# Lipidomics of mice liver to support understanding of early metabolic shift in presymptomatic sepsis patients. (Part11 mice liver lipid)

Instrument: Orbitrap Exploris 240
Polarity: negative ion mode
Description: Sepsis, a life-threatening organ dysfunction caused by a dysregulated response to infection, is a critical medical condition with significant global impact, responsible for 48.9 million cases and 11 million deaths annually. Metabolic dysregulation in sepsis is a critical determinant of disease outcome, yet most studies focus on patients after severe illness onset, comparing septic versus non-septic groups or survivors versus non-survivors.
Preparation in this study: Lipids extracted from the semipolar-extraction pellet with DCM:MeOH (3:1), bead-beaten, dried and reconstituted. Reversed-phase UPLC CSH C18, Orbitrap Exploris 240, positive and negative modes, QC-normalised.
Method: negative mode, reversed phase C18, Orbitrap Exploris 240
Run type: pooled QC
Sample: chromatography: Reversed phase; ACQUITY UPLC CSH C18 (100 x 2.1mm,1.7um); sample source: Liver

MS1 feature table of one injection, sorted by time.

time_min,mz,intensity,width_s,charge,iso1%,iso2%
3.27,668.032,4.3e5,5,-,-,-
3.27,693.034,3.0e5,6,1,63,-
3.27,667.114,2.4e5,2,-,-,-
3.27,377.273,1.7e5,14,-,-,-
3.28,595.101,8.0e5,5,1,55,38
3.28,645.130,5.9e5,5,1,58,49
3.28,829.133,4.3e5,6,-,-,-
3.28,830.134,3.9e5,3,-,-,-
3.28,655.067,3.0e5,3,-,-,-
3.28,298.047,1.9e5,4,-,-,-
3.29,728.122,9.1e5,6,1,43,-
3.29,736.017,8.2e5,5,2,47,-
3.29,746.046,5.9e5,5,1,50,44
3.29,745.118,5.5e5,4,1,58,65
3.29,745.049,4.7e5,5,-,-,-
3.29,738.014,4.0e5,5,1,58,-
3.29,861.086,4.0e5,4,1,51,-
3.29,711.070,3.7e5,3,1,65,-
3.29,754.076,3.1e5,5,-,-,-
3.29,771.992,1.6e5,2,-,-,-
3.31,256.955,6.8e5,26,-,-,-
3.31,221.025,3.6e5,26,-,-,-
3.33,210.950,7.6e5,26,-,-,-
3.33,641.107,6.7e5,4,1,56,38
3.33,493.242,5.2e5,10,1,28,-
3.33,731.065,5.1e5,3,1,62,55
3.33,937.086,2.9e5,3,1,64,59
3.33,935.108,2.0e5,5,1,78,-
3.33,669.117,1.9e5,5,-,-,-
3.33,822.116,1.6e5,3,1,67,46
3.33,821.116,1.6e5,5,-,-,-
3.34,697.108,7.1e5,4,1,58,-
3.34,717.105,5.5e5,3,1,61,44
3.34,757.075,3.8e5,4,1,52,44
3.34,671.098,3.5e5,3,1,58,47
3.35,681.078,7.9e5,4,1,59,38
3.35,787.065,4.8e5,3,1,76,52
3.35,785.090,4.2e5,6,1,55,-
3.40,640.035,2.4e5,5,1,42,58
3.41,630.007,2.7e5,3,-,-,-
3.41,632.004,2.4e5,4,1,47,-
3.42,536.135,1.7e5,4,-,-,-
3.43,744.047,1.2e6,4,1,70,-
3.43,734.019,1.1e6,4,1,49,-
3.43,297.047,1.0e6,3,1,20,16
3.43,645.131,8.4e5,4,1,53,-
3.43,373.045,5.9e5,3,1,32,22
3.43,754.077,4.1e5,4,1,67,-
3.43,723.144,2.4e5,3,-,-,-
3.43,775.103,2.0e5,3,-,-,-
3.43,225.008,1.8e5,3,-,-,-
3.43,519.103,1.7e5,3,-,-,-
3.43,672.149,1.7e5,3,-,-,-
3.45,202.079,1.7e6,4,1,14,-
3.45,671.097,8.9e5,3,-,-,-
3.45,756.053,8.0e5,5,1,51,52
3.45,672.100,6.6e5,3,-,-,-
3.45,593.121,6.3e5,4,1,61,-
3.45,589.070,5.8e5,3,1,41,23
3.45,1277.186,4.5e5,3,1,72,67
3.45,203.087,4.4e5,4,-,-,-
3.45,759.003,4.3e5,4,1,48,66
3.45,670.116,4.0e5,5,-,-,-
3.45,1276.188,3.3e5,3,-,-,-
3.45,639.127,3.1e5,3,1,52,-
3.45,771.112,3.1e5,3,1,65,48
3.45,449.043,2.9e5,3,-,-,-
3.45,777.082,2.9e5,3,1,61,59
3.45,701.027,2.1e5,3,-,-,-
3.45,203.074,1.7e5,4,-,-,-
3.45,447.063,1.6e5,4,-,-,-
3.46,595.100,1.0e6,3,1,51,34
3.46,641.105,8.0e5,3,-,-,-
3.46,711.069,7.6e5,5,1,59,47
3.46,642.107,5.4e5,3,1,67,32
3.46,699.105,4.5e5,4,1,56,84
3.46,795.088,3.6e5,4,1,57,39
3.46,740.078,3.1e5,3,1,59,37
3.46,631.078,2.7e5,4,-,-,-
3.46,683.134,2.6e5,3,1,47,39
3.46,709.095,2.5e5,3,1,66,-
3.46,937.334,2.2e5,4,1,78,65
3.46,632.078,1.8e5,3,-,-,-
3.46,741.152,1.8e5,5,1,70,-
3.47,769.032,1.6e5,5,-,-,-
3.47,719.967,1.6e5,5,-,-,-
3.49,579.069,2.0e5,3,1,54,39
3.49,669.120,1.7e5,3,-,-,-
3.51,741.062,1.4e6,4,1,67,49
3.51,671.099,1.0e6,4,1,62,47
3.51,785.091,8.3e5,5,1,69,45
3.51,759.073,1.8e5,3,1,48,41
3.52,707.076,7.8e5,4,1,57,78
3.52,759.986,2.3e5,4,1,61,83
3.52,717.104,2.2e5,4,1,65,54
3.52,795.963,1.6e5,3,1,64,104
3.53,205.840,1.7e5,14,-,-,-
3.55,695.130,3.0e5,3,1,56,34
3.55,736.018,2.2e5,5,1,43,34
3.57,689.974,5.7e5,4,1,55,98
